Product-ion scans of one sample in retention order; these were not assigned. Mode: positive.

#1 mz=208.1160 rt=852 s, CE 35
89.0295|11.51 133.1244|8.10 138.1797|30.35
145.1495|4.48 151.1436|32.06 152.0907|42.99
160.0513|5.73 166.9157|100.00 184.8632|17.80
190.1682|39.75 191.0720|29.05

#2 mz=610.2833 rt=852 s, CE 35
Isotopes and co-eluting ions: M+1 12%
195.1374|14.56 196.1126|8.64 236.2131|6.19
237.2210|5.37 365.3215|7.17 366.2769|12.87
368.2139|6.03 369.2853|8.63 397.2151|43.51
398.2864|95.12 436.2026|7.62 437.2620|11.93
448.1807|47.12 449.1815|100.00 577.6408|4.18
578.2892|35.74 592.2433|4.12 593.2680|3.65

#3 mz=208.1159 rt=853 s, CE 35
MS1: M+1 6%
90.1242|7.81 104.1111|50.73 133.0700|22.14
136.1465|10.27 144.0335|8.76 145.0602|6.52
146.1848|24.96 148.0910|20.86 149.1051|25.98
152.1897|74.02 162.0411|47.07 166.9986|100.00
172.1756|7.92 179.8158|19.41 181.9694|12.03
184.7984|25.63 190.2076|50.59 191.1273|40.89

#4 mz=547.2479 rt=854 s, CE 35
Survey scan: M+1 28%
166.2159|4.93 202.1715|4.03 220.0802|62.74
381.8867|100.00 503.1495|3.74

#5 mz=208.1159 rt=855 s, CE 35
97.1113|3.11 104.1417|27.15 120.1143|4.44
124.9638|3.10 146.1885|35.57 149.0725|13.38
151.1688|42.87 152.0949|100.00 160.1889|4.21
162.0673|25.83 162.9578|6.07 166.1400|15.95
167.1297|89.16 184.8824|17.03 190.1006|44.02
191.1848|42.24 195.9723|7.34 199.0368|12.34

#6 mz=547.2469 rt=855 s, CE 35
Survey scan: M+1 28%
166.0975|15.88 184.1416|4.07 202.2572|7.05
220.1180|72.02 381.3935|23.44 382.0945|100.00
385.3917|3.24 396.1873|4.75 405.2198|3.22
451.7051|4.78 462.6941|5.47 497.9559|7.70
503.2780|6.49 524.5816|4.75 530.1190|7.86
533.4980|7.20 534.1704|4.12 536.1992|3.91

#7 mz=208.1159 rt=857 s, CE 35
134.1188|24.73 145.1719|7.26 146.1663|26.03
148.0897|6.66 149.1374|21.40 150.1160|21.08
151.1312|42.75 152.1360|76.76 162.0619|22.36
165.0234|3.67 166.1275|20.56 167.0770|100.00
179.8751|20.67 185.0640|24.29 190.1852|61.62
191.1539|52.05 196.2138|13.39 199.1096|18.79

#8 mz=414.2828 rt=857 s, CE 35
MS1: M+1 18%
166.0941|25.29 173.1461|11.22 249.0611|100.00
345.9418|8.09 396.0836|5.40

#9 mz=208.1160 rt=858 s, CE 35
89.0724|8.50 109.0299|5.55 132.9781|12.84
134.0982|20.08 146.1801|18.54 150.8497|29.93
152.1532|37.62 162.1362|16.77 164.9967|3.01
167.1792|100.00 176.1611|3.14 180.2002|15.10
185.0440|21.17 190.2241|44.24 191.2339|13.43
193.0461|3.63 199.1629|4.13

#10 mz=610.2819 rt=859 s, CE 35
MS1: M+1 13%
195.1592|14.90 196.1587|7.21 236.1980|9.41
365.2029|8.02 366.2205|14.37 368.1882|4.58
369.2387|10.78 397.2305|48.32 398.2776|100.00
435.1301|3.20 436.1988|7.46 437.2886|13.20
448.1700|55.32 449.1849|98.88 577.5062|4.95
578.2944|31.47 592.3328|4.65 593.2991|4.52

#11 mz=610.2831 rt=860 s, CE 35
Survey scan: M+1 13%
195.0703|14.70 196.0202|5.07 236.2508|4.21
365.1469|5.20 366.2222|12.63 368.1447|4.97
369.1697|9.58 397.2556|38.26 398.3723|100.00
436.2333|6.49 437.2169|10.47 448.2149|43.41
449.3380|93.80 578.2191|35.16 592.2866|3.68
593.3334|3.68

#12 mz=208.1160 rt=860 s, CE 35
89.0684|11.91 99.1156|7.35 133.1101|19.49
134.1087|32.91 138.0990|18.37 146.0777|17.27
149.0677|18.92 149.9755|5.20 151.1137|46.83
152.1790|56.98 162.0804|10.50 167.0555|100.00
173.1993|5.24 180.2107|24.89 184.9646|29.96
189.9800|31.49 191.0925|13.01 202.0050|10.46

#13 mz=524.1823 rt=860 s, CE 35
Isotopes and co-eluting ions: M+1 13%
261.3057|7.64 359.0737|100.00 362.3242|3.49
377.3280|3.73 395.0905|17.47 439.1663|6.32
456.4940|3.38 506.1686|10.40

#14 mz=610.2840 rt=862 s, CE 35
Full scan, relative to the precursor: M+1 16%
195.0891|11.88 196.1805|3.95 236.1479|5.32
237.1892|3.99 337.3497|3.24 365.0441|5.33
366.2261|15.28 368.2630|6.57 369.3445|12.39
397.2340|46.63 398.2997|95.21 436.1699|7.79
437.2399|11.85 448.2371|44.73 449.2400|100.00
578.2343|41.02 593.3134|3.10

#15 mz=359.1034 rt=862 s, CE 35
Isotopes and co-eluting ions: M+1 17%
261.1173|100.00 341.0926|6.50

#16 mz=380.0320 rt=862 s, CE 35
311.9256|100.00

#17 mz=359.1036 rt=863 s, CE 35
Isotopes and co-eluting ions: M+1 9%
261.1083|100.00 282.0342|3.62 341.2170|6.81

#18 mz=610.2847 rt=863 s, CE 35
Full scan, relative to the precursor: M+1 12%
195.0923|14.73 196.2243|3.36 236.1487|5.09
237.2581|4.28 365.1176|5.67 366.1420|11.90
368.2568|6.04 369.3153|10.24 397.2396|48.02
398.2521|100.00 435.3369|3.74 436.2147|8.00
437.3117|12.59 448.2443|46.39 449.2466|95.31
578.2499|35.16 592.2309|3.92 593.2053|4.81

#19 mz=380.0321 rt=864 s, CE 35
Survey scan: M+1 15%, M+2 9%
311.9248|100.00

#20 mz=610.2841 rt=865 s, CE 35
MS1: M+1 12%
195.0397|13.32 196.1903|6.23 236.2022|6.47
237.1651|5.09 365.3228|6.12 366.3871|13.48
368.3680|8.02 369.2405|8.37 397.2337|47.95
398.2095|98.58 436.1963|9.06 437.1741|12.88
448.1959|56.30 449.1880|100.00 578.2028|40.28
592.3881|3.47 593.2833|4.63

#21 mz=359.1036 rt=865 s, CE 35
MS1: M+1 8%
261.1358|100.00 281.9847|3.12 341.1550|6.89

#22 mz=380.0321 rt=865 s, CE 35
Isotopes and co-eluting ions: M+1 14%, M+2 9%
311.9246|100.00

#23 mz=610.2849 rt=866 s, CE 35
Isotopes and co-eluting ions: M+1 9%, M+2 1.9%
195.1170|16.70 236.1244|6.42 237.2301|4.10
365.2143|7.48 366.2145|9.80 368.2267|6.20
369.2629|8.89 397.2465|47.12 398.2872|100.00
435.3460|3.12 436.2625|4.42 437.2001|10.55
448.2194|45.68 449.2427|97.12 577.5632|3.45
578.3073|34.77 592.3294|3.00 593.1948|3.26

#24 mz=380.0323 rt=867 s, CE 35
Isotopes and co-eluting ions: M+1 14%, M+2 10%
311.9436|100.00

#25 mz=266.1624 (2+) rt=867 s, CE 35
222.1393|15.01 257.7364|100.00 310.2087|12.92

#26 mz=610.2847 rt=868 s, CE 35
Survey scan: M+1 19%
195.0925|13.72 196.1184|5.21 236.1161|7.29
237.1675|4.18 365.2645|9.14 366.2137|10.40
368.2397|5.91 369.1838|7.75 397.2473|44.41
398.3344|100.00 435.3958|4.26 436.2545|5.93
437.1840|11.35 448.2123|43.04 449.2000|96.68
578.2022|39.43 592.2034|6.35 593.2102|5.88

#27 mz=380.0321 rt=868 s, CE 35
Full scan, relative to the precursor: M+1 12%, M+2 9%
311.9039|100.00

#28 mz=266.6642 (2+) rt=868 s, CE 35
222.1498|14.54 257.8057|100.00 310.2372|11.83

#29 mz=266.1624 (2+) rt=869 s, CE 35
222.1232|15.91 257.8063|100.00 310.2032|13.42

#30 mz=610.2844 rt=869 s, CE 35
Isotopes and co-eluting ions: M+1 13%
195.1824|13.59 196.1784|4.97 236.1633|6.33
365.2880|4.95 366.2090|12.61 368.2522|4.74
369.2151|9.37 397.2507|41.99 398.2589|100.00
436.2969|7.78 437.2034|9.30 448.2130|39.45
449.2410|88.48 578.2786|31.18 593.2479|3.16

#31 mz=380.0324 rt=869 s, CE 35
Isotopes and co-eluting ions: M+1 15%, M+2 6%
311.9221|100.00

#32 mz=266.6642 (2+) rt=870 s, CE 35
222.1418|17.59 257.6268|100.00 258.2762|33.91
310.2175|15.41 311.3271|3.27

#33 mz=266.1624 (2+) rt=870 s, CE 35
222.1326|17.52 257.6217|100.00 258.2276|16.92
310.2066|15.78

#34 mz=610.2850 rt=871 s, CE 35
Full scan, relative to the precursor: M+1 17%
195.1969|15.93 196.2115|5.38 236.1424|9.30
237.2370|4.72 365.2308|5.58 366.2258|12.84
368.1898|5.84 369.2448|11.33 397.2277|41.60
398.2573|96.97 435.2490|4.22 436.1832|5.71
437.2089|12.03 448.2317|41.55 449.2385|100.00
578.2840|33.94 592.2579|4.06 593.1772|3.60

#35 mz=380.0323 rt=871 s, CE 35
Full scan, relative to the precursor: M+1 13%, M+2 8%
311.9498|100.00

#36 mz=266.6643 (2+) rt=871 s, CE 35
222.1717|13.71 257.8591|100.00 310.1796|12.96

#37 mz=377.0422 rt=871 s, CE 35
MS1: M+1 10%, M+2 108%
307.9136|28.78 308.9458|100.00

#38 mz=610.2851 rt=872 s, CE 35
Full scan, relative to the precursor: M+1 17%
195.1841|14.94 196.0843|3.29 236.2391|5.79
365.2009|5.65 366.2669|10.33 368.2494|4.88
369.2415|12.15 397.2139|46.07 398.2102|95.75
435.2366|3.99 436.0621|5.87 437.2012|13.23
448.1741|48.46 449.1639|100.00 578.1860|34.47
593.3362|4.21

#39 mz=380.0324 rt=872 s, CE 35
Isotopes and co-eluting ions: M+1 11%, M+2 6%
311.9734|100.00

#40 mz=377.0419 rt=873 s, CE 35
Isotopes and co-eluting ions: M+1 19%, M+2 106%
308.0233|33.03 309.0814|100.00

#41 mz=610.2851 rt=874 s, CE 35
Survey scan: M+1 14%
195.0080|15.69 196.1270|7.73 236.1908|8.58
237.1768|4.00 365.1599|4.84 366.2403|14.33
368.1481|5.81 369.2576|8.67 397.2408|44.75
398.2639|100.00 435.2223|3.37 436.2088|6.68
437.1833|13.43 448.2233|41.53 449.3143|94.73
578.2177|36.62 592.2745|5.14 593.1997|4.00

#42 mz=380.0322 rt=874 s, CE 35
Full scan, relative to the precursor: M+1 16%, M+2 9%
311.9401|100.00

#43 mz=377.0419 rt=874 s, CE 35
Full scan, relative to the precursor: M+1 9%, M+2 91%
308.0613|36.72 308.9859|100.00

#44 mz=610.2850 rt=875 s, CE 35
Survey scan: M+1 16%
195.1438|13.92 196.1894|6.61 225.2579|3.23
236.2691|7.43 237.2652|4.53 365.3143|7.51
366.3391|12.27 368.3452|4.95 369.2848|11.41
397.2232|43.14 398.2404|100.00 436.2766|7.68
437.2009|14.09 448.1794|48.63 449.2006|92.82
578.2929|34.33 592.2438|3.50 593.3503|5.45

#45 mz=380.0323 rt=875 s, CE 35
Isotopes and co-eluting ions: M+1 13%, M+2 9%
311.9639|100.00

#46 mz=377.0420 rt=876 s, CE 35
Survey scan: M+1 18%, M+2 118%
308.0096|27.93 308.9855|100.00

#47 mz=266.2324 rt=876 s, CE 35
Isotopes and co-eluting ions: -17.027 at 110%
123.1588|3.17 184.1679|3.72 222.1030|47.58
223.1968|4.07 248.1273|4.10 249.0351|4.17
257.7254|100.00

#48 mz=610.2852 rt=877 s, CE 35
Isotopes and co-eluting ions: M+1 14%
195.0626|12.87 196.1492|8.34 236.2223|5.62
237.2902|3.98 337.2203|3.26 365.2379|6.23
366.2386|10.54 368.2377|8.94 369.2807|8.50
397.2167|42.55 398.2557|99.71 436.1768|6.48
437.1619|11.69 448.2503|44.04 449.1950|100.00
578.3986|35.11 592.1638|5.09 593.3040|3.14

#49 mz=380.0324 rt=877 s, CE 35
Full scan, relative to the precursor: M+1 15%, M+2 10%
311.9751|100.00

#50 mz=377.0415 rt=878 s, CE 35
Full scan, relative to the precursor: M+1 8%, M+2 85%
308.1288|39.99 309.0203|100.00

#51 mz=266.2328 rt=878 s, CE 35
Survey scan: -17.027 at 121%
159.1962|3.68 177.1078|9.91 222.1364|39.06
223.2104|3.42 237.9817|4.16 248.1493|12.82
249.1500|4.91 257.7265|100.00

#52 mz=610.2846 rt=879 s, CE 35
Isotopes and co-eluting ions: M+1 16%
195.1048|16.39 196.1730|5.59 236.1848|7.09
237.2169|3.66 365.2454|9.51 366.2063|13.65
368.2764|6.36 369.2719|10.97 397.2491|54.10
398.2346|97.36 435.2913|4.03 436.2593|6.56
437.1979|12.82 448.2935|54.74 449.2452|100.00
577.3303|3.85 578.2478|36.23 592.2737|4.66

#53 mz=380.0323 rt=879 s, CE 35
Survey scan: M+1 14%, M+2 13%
311.9691|100.00

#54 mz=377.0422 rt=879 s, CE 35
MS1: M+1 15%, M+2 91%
307.9720|29.15 309.0597|100.00

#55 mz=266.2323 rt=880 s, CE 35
177.0663|26.27 202.0471|3.67 222.1697|27.12
231.2763|5.58 238.1396|6.32 248.2018|21.02
249.2225|10.07 257.7516|100.00

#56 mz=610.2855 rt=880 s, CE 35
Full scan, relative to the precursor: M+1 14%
195.0796|16.54 196.1221|4.50 236.1782|6.12
237.2709|5.24 365.3917|5.84 366.3036|10.60
368.1636|6.34 369.2475|10.90 397.2279|49.85
398.2420|100.00 436.1806|4.24 437.2310|12.62
448.1429|46.19 449.1509|86.77 577.5174|3.79
578.3010|32.23 592.2076|4.03 593.2690|3.40

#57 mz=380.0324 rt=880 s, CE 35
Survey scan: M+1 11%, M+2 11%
311.9365|100.00

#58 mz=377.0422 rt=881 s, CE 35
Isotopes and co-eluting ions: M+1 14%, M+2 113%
307.9818|32.62 308.9540|100.00

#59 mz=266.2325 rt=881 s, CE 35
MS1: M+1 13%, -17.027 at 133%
159.1936|6.28 177.1913|28.59 202.0845|8.52
222.0610|27.61 223.2113|4.85 231.0823|8.53
237.9793|10.49 248.1726|28.25 249.0375|6.30
257.8380|100.00

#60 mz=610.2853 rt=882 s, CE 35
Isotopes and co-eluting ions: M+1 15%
195.0945|15.55 196.1610|5.42 236.1236|8.87
365.2273|7.29 366.2092|14.05 368.2139|4.49
369.2848|12.38 397.2796|40.19 398.2717|100.00
436.1364|6.45 437.1636|11.85 448.1747|40.94
449.2078|97.22 578.1677|35.69 592.2416|4.17
593.3069|4.78

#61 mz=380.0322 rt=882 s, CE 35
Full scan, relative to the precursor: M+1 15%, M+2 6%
311.9254|100.00

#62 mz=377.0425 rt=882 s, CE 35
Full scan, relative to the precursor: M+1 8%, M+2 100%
307.9271|30.69 308.9267|100.00

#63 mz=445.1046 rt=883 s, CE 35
303.1918|16.46 347.1300|100.00

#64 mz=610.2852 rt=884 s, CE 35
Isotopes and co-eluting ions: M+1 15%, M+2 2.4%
195.0767|14.16 196.1644|5.78 224.2513|3.03
236.1627|5.65 237.1800|3.51 365.1022|5.41
366.2673|10.57 368.2291|4.28 369.2699|10.16
397.2650|44.41 398.3598|100.00 436.1570|4.21
437.2263|12.44 448.1848|45.39 449.2106|92.92
578.1807|34.55 592.2354|3.29

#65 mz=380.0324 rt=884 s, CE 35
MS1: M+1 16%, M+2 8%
311.9104|100.00

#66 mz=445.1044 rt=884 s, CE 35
303.1714|16.91 347.1432|100.00

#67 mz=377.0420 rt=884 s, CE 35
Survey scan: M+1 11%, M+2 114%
307.9603|30.22 308.9516|100.00

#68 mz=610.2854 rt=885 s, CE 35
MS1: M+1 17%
195.0384|16.98 195.9971|5.69 224.2179|3.29
236.2246|5.46 237.2747|4.82 365.3479|7.71
366.2846|13.32 368.2232|5.97 369.2490|10.53
397.2646|48.61 398.2405|100.00 435.4077|5.38
436.3298|7.37 437.2377|12.84 448.1543|51.22
449.1666|99.56 578.3168|33.69 592.3745|3.87

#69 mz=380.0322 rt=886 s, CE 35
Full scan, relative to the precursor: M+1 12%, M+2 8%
311.9421|100.00

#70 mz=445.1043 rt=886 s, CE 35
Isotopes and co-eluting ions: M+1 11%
303.1605|16.93 347.1814|100.00

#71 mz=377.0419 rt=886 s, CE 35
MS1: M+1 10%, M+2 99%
308.0358|31.45 309.0226|100.00

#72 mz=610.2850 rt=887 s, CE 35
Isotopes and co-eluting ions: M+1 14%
195.0555|11.04 196.1624|8.17 236.1916|7.03
237.2579|3.77 365.1439|5.67 366.3166|11.10
368.2504|7.87 369.1649|11.83 397.2620|45.14
398.2639|94.14 435.1673|3.15 436.1718|6.81
437.1929|13.37 448.1994|47.75 449.1883|100.00
578.1879|39.18 592.1597|3.83 593.2580|3.96

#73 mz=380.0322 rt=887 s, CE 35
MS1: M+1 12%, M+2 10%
311.9637|100.00

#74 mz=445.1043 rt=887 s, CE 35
303.1861|16.94 347.1532|100.00

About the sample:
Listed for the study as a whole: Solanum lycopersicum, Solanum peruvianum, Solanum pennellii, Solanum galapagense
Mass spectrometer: LTQ-FT (Thermo Fisher Scientific)
This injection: cultivar: Micro-Tom; organism: Solanum lycopersicum; tissue: fruit
Title: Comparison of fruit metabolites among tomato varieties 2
